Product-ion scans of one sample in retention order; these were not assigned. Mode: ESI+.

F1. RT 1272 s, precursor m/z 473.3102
| m/z (Th) | RA % |
| :-: | :-: |
| 311.2949 | 2 |
| 473.3083 | 100 |

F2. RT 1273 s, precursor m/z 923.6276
| m/z (Th) | RA % |
| :-: | :-: |
| 639.3552 | 1 |
| 640.3581 | 1 |
| 921.5952 | 4 |
| 923.6267 | 100 |

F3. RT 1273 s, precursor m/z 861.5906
| m/z (Th) | RA % |
| :-: | :-: |
| 551.3039 | 1 |
| 623.3244 | 1 |
| 791.5473 | 1 |
| 792.5480 | 1 |
| 861.5902 | 100 |

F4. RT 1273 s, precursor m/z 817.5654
| m/z (Th) | RA % |
| :-: | :-: |
| 507.2771 | 1 |
| 815.5513 | 1 |
| 817.5644 | 100 |

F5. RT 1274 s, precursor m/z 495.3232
| m/z (Th) | RA % |
| :-: | :-: |
| 226.9525 | 1 |
| 311.2959 | 3 |
| 312.2992 | 1 |
| 495.3223 | 100 |

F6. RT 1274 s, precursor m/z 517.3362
| m/z (Th) | RA % |
| :-: | :-: |
| 311.2956 | 5 |
| 312.2987 | 1 |
| 517.3354 | 100 |

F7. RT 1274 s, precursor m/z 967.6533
| m/z (Th) | RA % |
| :-: | :-: |
| 311.2971 | 1 |
| 683.3818 | 2 |
| 684.3861 | 1 |
| 965.6217 | 4 |
| 967.6536 | 100 |

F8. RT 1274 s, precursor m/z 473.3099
| m/z (Th) | RA % |
| :-: | :-: |
| 200.9518 | 1 |
| 311.2956 | 3 |
| 312.2978 | 1 |
| 337.3114 | 1 |
| 473.3090 | 100 |

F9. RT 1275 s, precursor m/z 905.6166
| m/z (Th) | RA % |
| :-: | :-: |
| 283.2652 | 1 |
| 362.9274 | 1 |
| 595.3306 | 1 |
| 835.5765 | 1 |
| 836.5775 | 1 |
| 903.6008 | 1 |
| 905.6176 | 100 |

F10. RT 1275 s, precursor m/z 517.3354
| m/z (Th) | RA % |
| :-: | :-: |
| 311.2949 | 5 |
| 312.2982 | 2 |
| 517.3342 | 100 |

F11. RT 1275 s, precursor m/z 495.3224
| m/z (Th) | RA % |
| :-: | :-: |
| 226.9513 | 1 |
| 311.2947 | 3 |
| 312.2984 | 1 |
| 495.3214 | 100 |

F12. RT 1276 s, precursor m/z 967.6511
| m/z (Th) | RA % |
| :-: | :-: |
| 683.3818 | 2 |
| 684.3836 | 1 |
| 965.6183 | 8 |
| 967.6528 | 100 |

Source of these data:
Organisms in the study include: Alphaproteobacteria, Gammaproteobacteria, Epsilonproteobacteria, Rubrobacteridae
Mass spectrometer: maXis
Study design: Sixty difficult-to-grow marine and terrestrial bacterial strains from four phyla were cultivated and their intracellular metabolomes profiled by LC-MS/MS. The aim was to compare metabolic potential across strains and phyla and pre-select promising producers of novel natural products. The design has one extract per strain and no treatment groups.
Run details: material: bacterial cells; method: C18 reversed phase, positive ESI, maXis QToF; extract: acetone extract of biomass
Project: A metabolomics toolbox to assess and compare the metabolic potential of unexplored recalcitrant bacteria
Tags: recalcitrant bacteria, marine bacteria, soil bacteria, novel bacteria species
